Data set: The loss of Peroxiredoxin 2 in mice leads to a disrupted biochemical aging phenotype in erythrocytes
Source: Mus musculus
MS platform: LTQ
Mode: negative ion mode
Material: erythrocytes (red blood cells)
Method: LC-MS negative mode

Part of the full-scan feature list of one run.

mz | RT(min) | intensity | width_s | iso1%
540.7 | 5.81 | 4.1e3 | 2 | -
552.3 | 5.81 | 3.8e3 | 2 | -
416.4 | 5.81 | 3.7e3 | 3 | -
418.5 | 5.81 | 1.1e4 | 3 | -
433.4 | 5.81 | 8.7e3 | 5 | -
496.5 | 5.81 | 8.3e3 | 3 | -
374.5 | 5.81 | 7.6e3 | 3 | -
501.4 | 5.81 | 7.1e3 | 2 | -
457.3 | 5.81 | 6.6e3 | 5 | -
410.8 | 5.81 | 6.4e3 | 3 | -
707.8 | 5.81 | 5.6e3 | 4 | -
361.5 | 5.81 | 5.5e3 | 5 | -
535.4 | 5.81 | 4.9e3 | 5 | -
795.5 | 5.81 | 4.8e3 | 6 | -
342.9 | 5.82 | 1.2e4 | 2 | -
497.2 | 5.82 | 1.2e4 | 2 | -
604.0 | 5.82 | 1.0e4 | 2 | -
424.3 | 5.82 | 8.9e3 | 1 | -
528.4 | 5.82 | 8.7e3 | 2 | -
413.2 | 5.82 | 8.6e3 | 4 | -
360.4 | 5.82 | 7.5e3 | 3 | -
709.3 | 5.82 | 6.9e3 | 5 | -
738.4 | 5.82 | 6.5e3 | 6 | -
888.6 | 5.82 | 6.2e3 | 6 | 62
667.6 | 5.82 | 6.2e3 | 6 | -
238.2 | 5.82 | 5.8e3 | 8 | -
451.5 | 5.82 | 5.5e3 | 2 | -
378.3 | 5.82 | 3.8e3 | 6 | -
699.1 | 5.82 | 3.2e3 | 3 | -
327.3 | 5.83 | 1.6e4 | 4 | -
233.3 | 5.83 | 1.5e4 | 6 | -
439.2 | 5.83 | 7.2e3 | 5 | -
806.5 | 5.83 | 6.9e3 | 2 | -
376.3 | 5.83 | 5.7e3 | 11 | -
613.4 | 5.83 | 5.4e3 | 9 | -
240.2 | 5.83 | 5.3e3 | 4 | -
780.2 | 5.83 | 5.0e3 | 5 | -
464.9 | 5.83 | 4.6e3 | 3 | -
858.1 | 5.83 | 1.4e4 | 5 | -
634.1 | 5.83 | 9.1e3 | 4 | -
666.8 | 5.83 | 6.6e3 | 3 | -
794.4 | 5.83 | 6.5e3 | 9 | -
677.6 | 5.83 | 6.3e3 | 6 | -
629.3 | 5.83 | 5.7e3 | 5 | -
435.5 | 5.83 | 4.1e3 | 8 | -
691.3 | 5.84 | 1.1e4 | 2 | -
645.8 | 5.84 | 1.0e4 | 3 | -
663.7 | 5.84 | 8.6e3 | 2 | -
869.9 | 5.84 | 6.0e3 | 6 | -
507.3 | 5.84 | 6.0e3 | 3 | -
520.6 | 5.84 | 5.9e3 | 4 | -
428.4 | 5.84 | 5.4e3 | 5 | -
578.6 | 5.84 | 5.1e3 | 5 | -
308.3 | 5.84 | 4.1e3 | 8 | -
891.9 | 5.84 | 3.3e3 | 3 | -
141.2 | 5.85 | 1.3e4 | 7 | -
399.3 | 5.85 | 1.1e4 | 3 | -
554.3 | 5.85 | 1.1e4 | 2 | -
248.3 | 5.85 | 9.5e3 | 6 | -
506.6 | 5.85 | 9.2e3 | 7 | -
611.7 | 5.85 | 8.3e3 | 3 | -
424.6 | 5.85 | 6.3e3 | 11 | -
674.8 | 5.85 | 5.4e3 | 2 | -
504.5 | 5.85 | 4.4e3 | 5 | -
335.4 | 5.85 | 4.4e3 | 3 | -
707.4 | 5.85 | 4.3e3 | 5 | -
247.2 | 5.85 | 3.5e3 | 14 | -
848.5 | 5.85 | 1.1e4 | 7 | -
195.1 | 5.85 | 9.7e3 | 4 | -
440.4 | 5.85 | 7.6e3 | 8 | -
708.8 | 5.85 | 5.8e3 | 2 | -
314.2 | 5.85 | 5.8e3 | 7 | -
869.0 | 5.85 | 3.9e3 | 4 | -
787.5 | 5.85 | 3.9e3 | 10 | -
454.1 | 5.85 | 3.6e3 | 4 | -
394.6 | 5.86 | 1.1e4 | 8 | -
348.6 | 5.86 | 7.7e3 | 2 | -
462.7 | 5.86 | 6.0e3 | 3 | -
904.6 | 5.86 | 5.7e3 | 9 | -
706.7 | 5.86 | 5.7e3 | 2 | -
768.6 | 5.86 | 5.1e3 | 5 | -
218.2 | 5.86 | 4.1e3 | 5 | -
497.4 | 5.86 | 4.0e3 | 3 | -
537.6 | 5.86 | 1.4e4 | 6 | -
779.4 | 5.86 | 1.0e4 | 10 | -
806.2 | 5.86 | 1.0e4 | 3 | -
566.6 | 5.86 | 9.2e3 | 2 | -
296.4 | 5.86 | 9.1e3 | 2 | -
357.9 | 5.86 | 8.4e3 | 2 | -
442.1 | 5.86 | 6.3e3 | 6 | -
889.0 | 5.86 | 6.1e3 | 3 | -
818.4 | 5.86 | 5.6e3 | 5 | -
677.9 | 5.86 | 4.4e3 | 2 | -
434.6 | 5.86 | 2.5e3 | 4 | -
773.6 | 5.87 | 1.2e4 | 9 | -
399.0 | 5.87 | 1.1e4 | 4 | -
721.6 | 5.87 | 8.0e3 | 9 | -
128.2 | 5.87 | 7.3e3 | 21 | -
662.6 | 5.87 | 6.7e3 | 2 | -
723.4 | 5.87 | 6.1e3 | 2 | -
578.0 | 5.87 | 6.1e3 | 2 | -
302.3 | 5.87 | 6.0e3 | 6 | -
689.1 | 5.87 | 5.5e3 | 1 | -
336.5 | 5.87 | 5.0e3 | 4 | -
288.3 | 5.87 | 4.8e3 | 3 | -
494.5 | 5.87 | 4.2e3 | 4 | -
563.6 | 5.87 | 3.9e3 | 2 | -
459.5 | 5.88 | 1.6e4 | 6 | -
148.2 | 5.88 | 1.5e4 | 46 | -
804.2 | 5.88 | 1.3e4 | 4 | -
125.1 | 5.88 | 1.2e4 | 29 | -
819.2 | 5.88 | 8.1e3 | 5 | -
638.6 | 5.88 | 7.8e3 | 4 | 60
368.5 | 5.88 | 6.7e3 | 6 | -
610.9 | 5.88 | 6.4e3 | 2 | -
492.5 | 5.88 | 6.2e3 | 5 | -
612.7 | 5.88 | 6.0e3 | 5 | -
694.8 | 5.88 | 3.8e3 | 2 | -
174.2 | 5.88 | 1.0e4 | 7 | -
690.9 | 5.88 | 8.6e3 | 3 | -
374.2 | 5.88 | 7.5e3 | 4 | -
360.4 | 5.88 | 5.1e3 | 6 | -
387.5 | 5.88 | 5.0e3 | 5 | -
355.8 | 5.88 | 4.8e3 | 3 | -
287.4 | 5.88 | 4.4e3 | 3 | -
371.0 | 5.88 | 4.1e3 | 4 | -
607.7 | 5.88 | 3.4e3 | 2 | -
242.3 | 5.89 | 1.2e4 | 22 | -
419.7 | 5.89 | 8.6e3 | 8 | -
142.2 | 5.89 | 7.6e3 | 24 | -
422.7 | 5.89 | 6.4e3 | 3 | -
355.4 | 5.89 | 6.4e3 | 8 | -
849.3 | 5.89 | 5.7e3 | 8 | 80
441.5 | 5.89 | 5.5e3 | 2 | -
418.3 | 5.89 | 4.9e3 | 2 | -
676.0 | 5.89 | 4.6e3 | 2 | -
737.3 | 5.89 | 3.7e3 | 2 | -
549.4 | 5.89 | 2.8e3 | 3 | -
910.7 | 5.89 | 2.3e3 | 3 | -
411.5 | 5.90 | 1.1e4 | 5 | -
372.4 | 5.90 | 9.5e3 | 4 | -
595.6 | 5.90 | 7.7e3 | 2 | -
637.5 | 5.90 | 7.4e3 | 2 | -
130.2 | 5.90 | 7.1e3 | 8 | -
611.3 | 5.90 | 6.4e3 | 3 | -
505.5 | 5.90 | 5.5e3 | 4 | -
386.4 | 5.90 | 4.9e3 | 5 | -
581.4 | 5.90 | 3.3e3 | 3 | -
837.5 | 5.90 | 1.5e4 | 5 | 41
804.5 | 5.90 | 1.3e4 | 3 | 53
765.0 | 5.90 | 1.1e4 | 3 | -
481.4 | 5.90 | 9.6e3 | 3 | -
399.3 | 5.90 | 7.4e3 | 3 | -
380.3 | 5.90 | 4.6e3 | 4 | -
598.5 | 5.90 | 2.9e3 | 3 | -
250.3 | 5.91 | 1.4e4 | 11 | -
888.7 | 5.91 | 9.9e3 | 4 | -
863.1 | 5.91 | 7.4e3 | 4 | 76
807.4 | 5.91 | 4.6e3 | 6 | -
667.9 | 5.91 | 3.5e3 | 4 | -
701.2 | 5.91 | 2.8e3 | 3 | -
879.5 | 5.91 | 2.7e3 | 2 | -
654.2 | 5.91 | 2.4e3 | 3 | -
808.3 | 5.92 | 1.5e4 | 5 | -
420.5 | 5.92 | 9.7e3 | 5 | -
375.0 | 5.92 | 9.4e3 | 6 | -
265.3 | 5.92 | 6.3e3 | 3 | -
196.1 | 5.92 | 6.3e3 | 9 | -
540.2 | 5.92 | 5.5e3 | 2 | -
140.2 | 5.92 | 5.4e3 | 8 | -
882.3 | 5.92 | 4.4e3 | 2 | -
827.5 | 5.92 | 2.9e3 | 3 | -
716.5 | 5.92 | 1.6e4 | 11 | -
569.5 | 5.92 | 1.2e4 | 3 | -
844.3 | 5.92 | 9.7e3 | 7 | -
463.3 | 5.92 | 8.3e3 | 5 | -
421.1 | 5.92 | 7.0e3 | 3 | -
439.4 | 5.92 | 6.7e3 | 5 | -
692.5 | 5.92 | 5.0e3 | 9 | -
477.9 | 5.93 | 6.8e3 | 2 | -
907.4 | 5.93 | 6.2e3 | 3 | 50
825.4 | 5.93 | 3.0e3 | 2 | -
475.4 | 5.94 | 1.6e4 | 2 | -
169.2 | 5.94 | 1.3e4 | 33 | -
412.9 | 5.94 | 1.1e4 | 9 | -
338.5 | 5.94 | 9.5e3 | 11 | -
371.9 | 5.94 | 8.1e3 | 10 | -
373.6 | 5.94 | 7.5e3 | 4 | -
296.4 | 5.94 | 7.3e3 | 7 | -
444.2 | 5.94 | 4.1e3 | 2 | -
337.5 | 5.94 | 1.3e4 | 3 | -
210.1 | 5.94 | 1.0e4 | 12 | -
460.8 | 5.94 | 1.0e4 | 2 | -
438.4 | 5.94 | 9.6e3 | 4 | -
901.6 | 5.94 | 8.0e3 | 4 | -
358.3 | 5.94 | 4.3e3 | 4 | -
796.5 | 5.95 | 1.3e4 | 6 | -
397.5 | 5.95 | 1.1e4 | 9 | -
419.4 | 5.95 | 9.8e3 | 3 | -
118.2 | 5.95 | 8.9e3 | 28 | -
507.4 | 5.95 | 7.0e3 | 3 | -
803.6 | 5.95 | 6.9e3 | 7 | -
402.1 | 5.95 | 6.5e3 | 4 | -
519.3 | 5.95 | 6.2e3 | 3 | -
366.5 | 5.95 | 6.1e3 | 8 | -
336.5 | 5.95 | 4.5e3 | 5 | -
625.1 | 5.95 | 4.4e3 | 4 | -
706.5 | 5.95 | 4.2e3 | 2 | -
510.6 | 5.95 | 3.5e3 | 4 | -
455.5 | 5.95 | 2.8e3 | 3 | -
324.8 | 5.96 | 1.1e4 | 2 | -
354.6 | 5.96 | 7.7e3 | 10 | -
620.2 | 5.96 | 5.6e3 | 5 | -
441.4 | 5.96 | 5.3e3 | 2 | -
775.7 | 5.96 | 5.1e3 | 8 | -
422.0 | 5.96 | 4.1e3 | 3 | -
362.2 | 5.96 | 3.1e3 | 4 | -
677.8 | 5.96 | 2.9e3 | 5 | -
839.5 | 5.96 | 2.8e3 | 3 | -
857.6 | 5.96 | 1.0e4 | 2 | -
474.5 | 5.96 | 8.7e3 | 9 | -
787.5 | 5.96 | 6.5e3 | 9 | -
555.6 | 5.96 | 6.4e3 | 2 | -
380.6 | 5.96 | 6.1e3 | 2 | -
611.8 | 5.96 | 5.6e3 | 4 | -
322.5 | 5.96 | 5.6e3 | 3 | -
258.3 | 5.96 | 4.8e3 | 2 | -
328.7 | 5.97 | 1.5e4 | 2 | -
180.1 | 5.97 | 1.1e4 | 9 | -
872.8 | 5.97 | 1.0e4 | 6 | -
664.6 | 5.97 | 9.6e3 | 12 | 59
396.6 | 5.97 | 8.6e3 | 9 | -
421.4 | 5.97 | 6.6e3 | 11 | -
344.1 | 5.97 | 5.3e3 | 5 | -
383.4 | 5.97 | 5.3e3 | 5 | -
681.6 | 5.97 | 4.1e3 | 3 | -
824.5 | 5.97 | 4.0e3 | 7 | -
595.1 | 5.97 | 3.9e3 | 4 | -
632.7 | 5.97 | 2.4e3 | 3 | -
294.3 | 5.97 | 7.0e3 | 5 | -
427.7 | 5.97 | 7.0e3 | 13 | -
538.5 | 5.97 | 6.9e3 | 9 | -
596.4 | 5.97 | 5.4e3 | 4 | -
395.5 | 5.98 | 1.4e4 | 6 | -
581.9 | 5.98 | 1.2e4 | 3 | -
461.3 | 5.98 | 1.0e4 | 2 | -
765.2 | 5.98 | 7.8e3 | 2 | -
373.9 | 5.98 | 7.6e3 | 4 | -
268.3 | 5.98 | 6.7e3 | 6 | -
154.3 | 5.98 | 5.7e3 | 9 | -
426.6 | 5.98 | 4.4e3 | 3 | -
605.9 | 5.98 | 3.4e3 | 3 | -
211.1 | 5.99 | 1.6e4 | 28 | -
398.5 | 5.99 | 1.2e4 | 5 | -
582.2 | 5.99 | 9.5e3 | 3 | -
691.7 | 5.99 | 9.4e3 | 3 | -
808.6 | 5.99 | 9.3e3 | 5 | -
786.5 | 5.99 | 8.6e3 | 6 | -
466.4 | 5.99 | 8.0e3 | 4 | -
779.8 | 5.99 | 7.3e3 | 4 | -
361.2 | 5.99 | 6.8e3 | 3 | -
689.6 | 5.99 | 6.4e3 | 3 | -
156.2 | 5.99 | 6.4e3 | 18 | -
272.3 | 5.99 | 6.0e3 | 2 | -
451.4 | 5.99 | 1.4e4 | 2 | -
659.6 | 5.99 | 1.2e4 | 15 | -
160.2 | 5.99 | 1.0e4 | 6 | -
506.9 | 5.99 | 9.2e3 | 7 | -
662.7 | 5.99 | 8.0e3 | 3 | -
194.3 | 5.99 | 7.9e3 | 12 | -
598.1 | 5.99 | 6.0e3 | 4 | 42
653.6 | 6.00 | 1.3e4 | 4 | -
418.5 | 6.00 | 1.0e4 | 4 | -
638.4 | 6.00 | 7.6e3 | 5 | -
642.1 | 6.00 | 7.2e3 | 3 | -
414.9 | 6.00 | 7.2e3 | 5 | -
709.5 | 6.00 | 7.0e3 | 7 | -
611.8 | 6.00 | 7.0e3 | 3 | -
855.3 | 6.00 | 6.8e3 | 2 | -
386.9 | 6.00 | 6.2e3 | 11 | -
377.0 | 6.00 | 5.7e3 | 2 | -
486.0 | 6.00 | 4.9e3 | 2 | -
455.6 | 6.00 | 4.4e3 | 3 | -
745.5 | 6.00 | 3.7e3 | 4 | -
110.1 | 6.00 | 2.9e3 | 2 | -
355.6 | 6.01 | 1.6e4 | 3 | -
399.5 | 6.01 | 1.5e4 | 2 | -
314.3 | 6.01 | 1.4e4 | 5 | -
499.6 | 6.01 | 1.4e4 | 4 | -
750.5 | 6.01 | 1.4e4 | 15 | -
300.5 | 6.01 | 1.4e4 | 14 | -
341.4 | 6.01 | 1.0e4 | 3 | -
610.6 | 6.01 | 8.2e3 | 3 | -
385.7 | 6.01 | 8.0e3 | 7 | -
371.3 | 6.01 | 7.6e3 | 6 | -
677.0 | 6.01 | 6.2e3 | 5 | -
708.4 | 6.01 | 5.9e3 | 4 | -
321.4 | 6.01 | 5.2e3 | 9 | -
414.1 | 6.01 | 5.0e3 | 2 | -
520.5 | 6.01 | 4.8e3 | 9 | -
652.2 | 6.01 | 4.3e3 | 4 | -
247.2 | 6.01 | 4.1e3 | 7 | -
666.0 | 6.01 | 4.0e3 | 2 | -
667.6 | 6.02 | 1.3e4 | 4 | -
532.2 | 6.02 | 1.1e4 | 2 | -
858.6 | 6.02 | 8.2e3 | 3 | -
512.3 | 6.02 | 7.6e3 | 2 | -
806.3 | 6.02 | 7.4e3 | 6 | -
126.2 | 6.02 | 6.9e3 | 6 | -
432.5 | 6.02 | 6.7e3 | 5 | -
514.3 | 6.02 | 6.6e3 | 2 | -
591.8 | 6.02 | 6.1e3 | 3 | -
216.3 | 6.02 | 5.9e3 | 4 | -
577.9 | 6.02 | 5.3e3 | 3 | -
501.2 | 6.02 | 5.0e3 | 4 | -
573.4 | 6.02 | 4.5e3 | 4 | -
430.6 | 6.02 | 3.3e3 | 2 | -
449.3 | 6.02 | 2.7e3 | 4 | -
848.3 | 6.02 | 1.1e4 | 10 | -
477.4 | 6.02 | 1.1e4 | 4 | -
543.2 | 6.02 | 9.7e3 | 2 | -
500.3 | 6.02 | 9.4e3 | 2 | -
623.6 | 6.02 | 6.2e3 | 4 | -
765.8 | 6.02 | 6.1e3 | 5 | -
752.5 | 6.02 | 5.9e3 | 3 | -
695.7 | 6.02 | 5.6e3 | 4 | -
655.0 | 6.02 | 5.5e3 | 2 | -
428.8 | 6.02 | 4.5e3 | 2 | -
495.6 | 6.02 | 4.0e3 | 7 | -
687.6 | 6.02 | 2.4e3 | 4 | -
724.4 | 6.03 | 7.5e3 | 5 | -
419.0 | 6.03 | 6.0e3 | 7 | -
478.5 | 6.03 | 5.7e3 | 10 | -
389.0 | 6.03 | 5.5e3 | 5 | -
716.4 | 6.03 | 5.2e3 | 3 | -
867.2 | 6.03 | 4.6e3 | 4 | -
722.3 | 6.03 | 4.6e3 | 2 | -
508.8 | 6.03 | 3.1e3 | 5 | -
771.7 | 6.03 | 3.1e3 | 6 | -
690.8 | 6.03 | 5.7e3 | 6 | -
708.0 | 6.03 | 5.5e3 | 3 | -
380.3 | 6.03 | 4.7e3 | 6 | -
140.5 | 6.03 | 4.4e3 | 4 | -
419.5 | 6.04 | 1.0e4 | 8 | -
338.4 | 6.04 | 6.1e3 | 2 | -
593.7 | 6.04 | 4.1e3 | 7 | -
409.4 | 6.05 | 1.5e4 | 6 | -
392.6 | 6.05 | 9.5e3 | 7 | -
731.6 | 6.05 | 9.5e3 | 3 | -
763.5 | 6.05 | 9.4e3 | 10 | 71
374.5 | 6.05 | 8.8e3 | 5 | -
443.3 | 6.05 | 6.4e3 | 7 | -
723.7 | 6.05 | 5.6e3 | 3 | -
807.6 | 6.05 | 5.4e3 | 4 | -
384.4 | 6.05 | 4.8e3 | 3 | -
457.2 | 6.05 | 4.4e3 | 7 | -
725.2 | 6.05 | 3.2e3 | 4 | -
325.0 | 6.05 | 1.3e4 | 3 | -
610.1 | 6.05 | 8.7e3 | 7 | -
315.3 | 6.05 | 8.7e3 | 5 | -
849.4 | 6.05 | 7.2e3 | 8 | -
305.4 | 6.05 | 6.6e3 | 3 | -
430.3 | 6.05 | 6.4e3 | 4 | -
386.3 | 6.05 | 6.2e3 | 5 | -
453.4 | 6.05 | 5.7e3 | 8 | -
804.4 | 6.05 | 5.1e3 | 2 | -
238.5 | 6.05 | 4.7e3 | 3 | -
715.5 | 6.05 | 3.7e3 | 3 | -
260.1 | 6.05 | 3.5e3 | 4 | -
890.3 | 6.05 | 3.3e3 | 3 | -
835.9 | 6.06 | 1.4e4 | 2 | -
636.8 | 6.06 | 1.0e4 | 7 | -
286.9 | 6.06 | 8.8e3 | 3 | -
392.0 | 6.06 | 8.5e3 | 5 | -
268.6 | 6.06 | 8.0e3 | 4 | -
394.5 | 6.06 | 7.3e3 | 10 | -
363.0 | 6.06 | 6.9e3 | 2 | -
721.7 | 6.06 | 6.5e3 | 3 | -
663.9 | 6.06 | 6.1e3 | 5 | -
909.3 | 6.06 | 5.2e3 | 1 | -
218.2 | 6.06 | 4.9e3 | 11 | -
263.3 | 6.06 | 4.9e3 | 6 | -
289.3 | 6.06 | 3.7e3 | 12 | -
676.0 | 6.06 | 2.1e3 | 3 | -
862.1 | 6.07 | 1.5e4 | 19 | -
791.6 | 6.07 | 1.3e4 | 14 | -
116.2 | 6.07 | 1.0e4 | 11 | -
397.1 | 6.07 | 9.7e3 | 2 | -
353.3 | 6.07 | 8.7e3 | 10 | -
262.3 | 6.07 | 7.3e3 | 9 | -
463.9 | 6.07 | 6.8e3 | 4 | -
579.9 | 6.07 | 4.3e3 | 5 | -
390.6 | 6.07 | 4.2e3 | 5 | -
425.1 | 6.07 | 3.8e3 | 4 | -
812.5 | 6.07 | 2.9e3 | 2 | -
261.3 | 6.07 | 1.4e4 | 2 | -
373.5 | 6.07 | 1.3e4 | 5 | -
399.4 | 6.07 | 1.2e4 | 2 | -
866.1 | 6.07 | 1.1e4 | 4 | -
505.8 | 6.07 | 9.9e3 | 3 | -
